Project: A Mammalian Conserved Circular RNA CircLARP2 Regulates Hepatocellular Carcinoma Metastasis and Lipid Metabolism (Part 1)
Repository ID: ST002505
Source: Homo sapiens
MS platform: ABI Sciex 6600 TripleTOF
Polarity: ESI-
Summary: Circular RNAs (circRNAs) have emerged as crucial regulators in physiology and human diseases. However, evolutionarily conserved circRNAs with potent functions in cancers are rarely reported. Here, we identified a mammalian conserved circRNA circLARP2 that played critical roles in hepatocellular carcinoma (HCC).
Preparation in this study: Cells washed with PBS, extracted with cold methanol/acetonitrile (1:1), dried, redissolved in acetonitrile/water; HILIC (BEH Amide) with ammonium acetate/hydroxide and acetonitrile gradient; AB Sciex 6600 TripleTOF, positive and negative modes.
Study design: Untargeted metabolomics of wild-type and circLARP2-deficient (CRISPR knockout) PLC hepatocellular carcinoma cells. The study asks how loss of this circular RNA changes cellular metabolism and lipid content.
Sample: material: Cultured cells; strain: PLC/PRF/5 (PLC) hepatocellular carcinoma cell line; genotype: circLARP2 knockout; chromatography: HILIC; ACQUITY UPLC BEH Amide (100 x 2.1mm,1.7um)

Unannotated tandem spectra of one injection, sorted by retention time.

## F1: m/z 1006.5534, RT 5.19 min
ProductMz | relative abundance
----- | -----
141.0196 | 52
305.0190 | 91
387.0226 | 100
469.0201 | 65
524.0654 | 52
551.0151 | 52
551.0381 | 65
606.0554 | 39
633.0403 | 39
642.0413 | 52
688.0841 | 39
724.0253 | 39
797.0253 | 52
888.0428 | 52

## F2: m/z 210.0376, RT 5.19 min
ProductMz | relative abundance
----- | -----
128.0375 | 100

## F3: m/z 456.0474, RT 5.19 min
ProductMz | relative abundance
----- | -----
128.0343 | 100
141.0181 | 4
210.0412 | 76
232.0215 | 18
314.0248 | 4

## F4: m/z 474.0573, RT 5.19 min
ProductMz | relative abundance
----- | -----
116.0330 | 6
128.0375 | 38
141.0147 | 4
146.0445 | 100
210.0392 | 45
228.0490 | 36
232.0172 | 5
250.0308 | 3

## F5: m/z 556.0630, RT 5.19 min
ProductMz | relative abundance
----- | -----
116.0421 | 6
141.0114 | 19
146.0445 | 100
228.0533 | 100
250.0263 | 6
310.0559 | 4
332.0295 | 9
414.0353 | 4

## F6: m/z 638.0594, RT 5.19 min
ProductMz | relative abundance
----- | -----
141.0164 | 14
142.0143 | 3
143.0292 | 3
146.0479 | 28
223.0184 | 15
228.0490 | 100
229.0517 | 5
305.0217 | 6
310.0510 | 16
332.0526 | 10
392.0426 | 6
392.0593 | 5
414.0181 | 5
414.0381 | 12

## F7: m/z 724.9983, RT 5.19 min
ProductMz | relative abundance
----- | -----
141.0147 | 13
210.0412 | 19
211.0464 | 13
293.0456 | 13
314.0273 | 100
314.9767 | 25
315.0341 | 51
396.0256 | 49
396.9881 | 32
397.0273 | 63
478.0313 | 32
478.9780 | 32
479.0334 | 63
561.0350 | 32

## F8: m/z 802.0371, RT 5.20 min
ProductMz | relative abundance
----- | -----
141.0214 | 25
146.0496 | 16
228.0469 | 100
305.0094 | 54
310.0535 | 67
387.0202 | 65
392.0537 | 74
414.0496 | 66
469.0327 | 19
474.0550 | 75
496.0410 | 59
556.0571 | 19
578.0394 | 45
660.0504 | 18

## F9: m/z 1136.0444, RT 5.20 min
ProductMz | relative abundance
----- | -----
223.0205 | 29
228.0469 | 38
305.0217 | 46
387.0285 | 59
469.0327 | 29
551.0353 | 23
633.0303 | 100
642.0276 | 23
911.9910 | 44
972.0330 | 29
985.0128 | 29
993.9943 | 34
1067.0107 | 33
1076.0121 | 58

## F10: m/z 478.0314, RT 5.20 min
ProductMz | relative abundance
----- | -----
116.0375 | 17
141.0114 | 6
146.0445 | 41
150.0193 | 11
228.0469 | 6
232.0172 | 100
314.0049 | 6
314.0273 | 17

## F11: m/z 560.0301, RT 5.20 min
ProductMz | relative abundance
----- | -----
146.0462 | 6
150.0107 | 6
231.9765 | 6
232.0236 | 98
234.0722 | 6
314.0248 | 100
396.0200 | 12

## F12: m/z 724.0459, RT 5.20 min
ProductMz | relative abundance
----- | -----
141.0097 | 6
141.0197 | 6
223.0184 | 6
232.0300 | 13
305.0119 | 6
314.0198 | 94
314.0348 | 32
315.0117 | 6
387.0285 | 13
396.0256 | 100
396.0479 | 13
478.0221 | 99
479.0334 | 13
560.0403 | 19

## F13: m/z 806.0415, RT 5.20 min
ProductMz | relative abundance
----- | -----
224.0226 | 5
305.0193 | 11
307.0201 | 5
314.0174 | 40
328.9743 | 5
387.0258 | 16
396.0228 | 45
396.0424 | 27
469.0174 | 5
478.0313 | 100
560.0270 | 84
560.9917 | 16
642.0134 | 11
642.0419 | 16

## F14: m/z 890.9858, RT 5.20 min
ProductMz | relative abundance
----- | -----
141.0181 | 100
223.0184 | 46
305.0168 | 93
306.0213 | 8
387.0147 | 93
410.9902 | 11
469.0296 | 61
478.0283 | 11
551.0419 | 23
574.9995 | 14
633.0338 | 11
657.0034 | 40
738.9917 | 49
821.0052 | 90

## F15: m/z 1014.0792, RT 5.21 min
ProductMz | relative abundance
----- | -----
141.0147 | 42
223.0163 | 30
305.0242 | 100
387.0230 | 96
388.0215 | 9
469.0357 | 77
470.0283 | 7
551.0287 | 50
633.0444 | 38
715.0328 | 19
739.0031 | 14
821.0052 | 30
903.0130 | 41
985.0128 | 58

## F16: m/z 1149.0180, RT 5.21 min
ProductMz | relative abundance
----- | -----
574.9894 | 4
656.9998 | 7
739.0031 | 21
821.0052 | 71
822.0121 | 6
903.0130 | 98
904.0225 | 6
985.0128 | 100
986.0096 | 8
1067.0062 | 30
1068.0116 | 3

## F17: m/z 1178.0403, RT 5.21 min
ProductMz | relative abundance
----- | -----
141.0164 | 21
305.0291 | 59
387.0313 | 67
469.0296 | 89
551.0419 | 100
633.0409 | 52
715.0441 | 65
739.0031 | 24
797.0458 | 37
820.9972 | 66
903.0172 | 46
985.0259 | 78
1067.0245 | 80
1149.0027 | 46

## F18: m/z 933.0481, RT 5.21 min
ProductMz | relative abundance
----- | -----
141.0178 | 38
223.0180 | 32
305.0236 | 78
328.9788 | 34
387.0223 | 78
410.9922 | 100
469.0287 | 35
492.9904 | 40
551.0244 | 32
574.9715 | 16
633.0362 | 24
715.0240 | 18
797.0483 | 12
879.0287 | 9

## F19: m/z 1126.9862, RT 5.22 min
ProductMz | relative abundance
----- | -----
469.0257 | 17
551.0343 | 19
553.0383 | 17
633.0291 | 39
634.0406 | 33
635.0352 | 50
715.0390 | 27
716.0350 | 20
717.0355 | 59
797.0443 | 27
798.0483 | 34
799.0449 | 100
881.0421 | 38
963.0538 | 34

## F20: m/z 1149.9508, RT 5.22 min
ProductMz | relative abundance
----- | -----
657.0022 | 9
657.9930 | 9
738.9979 | 24
739.9991 | 22
821.0078 | 43
822.0065 | 83
823.0059 | 5
903.0071 | 38
904.0081 | 99
985.0153 | 26
986.0034 | 100
987.0184 | 9
1067.0042 | 7
1068.0096 | 43

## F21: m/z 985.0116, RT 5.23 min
ProductMz | relative abundance
----- | -----
410.9837 | 7
492.9873 | 10
574.9917 | 25
656.9950 | 56
738.9941 | 100
739.9991 | 4
820.9997 | 62
903.0029 | 13

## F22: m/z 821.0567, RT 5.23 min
ProductMz | relative abundance
----- | -----
246.9802 | 4
328.9839 | 17
410.9866 | 100
411.9928 | 4
492.9936 | 56
493.9956 | 3
574.9951 | 70
576.0031 | 4
657.0059 | 33
739.0095 | 7

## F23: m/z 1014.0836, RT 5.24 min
ProductMz | relative abundance
----- | -----
141.0161 | 52
223.0180 | 42
305.0187 | 88
387.0279 | 100
410.9809 | 76
469.0197 | 68
492.9905 | 54
551.0311 | 52
574.9884 | 66
633.0363 | 39
657.0059 | 43
820.9837 | 29
902.9945 | 50
984.9933 | 54

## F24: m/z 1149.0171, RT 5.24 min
ProductMz | relative abundance
----- | -----
656.9951 | 6
739.0018 | 21
820.9998 | 73
822.0026 | 4
903.0030 | 100
903.9998 | 6
985.0066 | 98
986.0167 | 6
1067.0181 | 27
1149.0007 | 5

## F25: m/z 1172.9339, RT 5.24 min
ProductMz | relative abundance
----- | -----
469.0258 | 5
551.0311 | 5
715.0504 | 5
738.9827 | 6
739.0095 | 6
762.9326 | 5
820.9918 | 15
844.9749 | 22
903.0030 | 17
926.9617 | 52
984.9846 | 23
1008.9689 | 100
1090.9819 | 90
1091.9893 | 8

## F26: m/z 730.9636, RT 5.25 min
ProductMz | relative abundance
----- | -----
141.0145 | 36
223.0201 | 38
305.0236 | 100
387.0223 | 77
469.0288 | 11

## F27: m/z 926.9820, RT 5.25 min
ProductMz | relative abundance
----- | -----
141.0161 | 32
223.0180 | 24
305.0187 | 100
387.0223 | 45
469.0288 | 14
516.9419 | 14
516.9642 | 10
551.0311 | 19
598.9568 | 32
680.9075 | 14
680.9552 | 44
715.0316 | 14
762.9675 | 66
844.9749 | 40

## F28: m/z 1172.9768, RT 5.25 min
ProductMz | relative abundance
----- | -----
141.0178 | 6
387.0251 | 5
551.0179 | 5
551.0410 | 6
633.0433 | 5
715.0391 | 5
762.9559 | 9
797.0246 | 5
844.9749 | 26
926.9659 | 69
1008.9600 | 100
1090.9031 | 14
1090.9819 | 66
1091.9987 | 8

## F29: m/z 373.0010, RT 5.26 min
ProductMz | relative abundance
----- | -----
44.9981 | 12
59.0115 | 63
127.0012 | 91
127.0535 | 4
127.9992 | 12
141.0162 | 100
209.0057 | 8
209.0667 | 4
209.0768 | 4

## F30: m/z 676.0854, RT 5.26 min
ProductMz | relative abundance
----- | -----
59.0147 | 5
141.0162 | 94
142.0192 | 7
143.0189 | 12
184.0621 | 79
223.0182 | 27
266.0567 | 37
305.0164 | 52
306.0308 | 9
307.0296 | 12
348.0618 | 100
387.0198 | 24
388.0322 | 7
430.0697 | 29
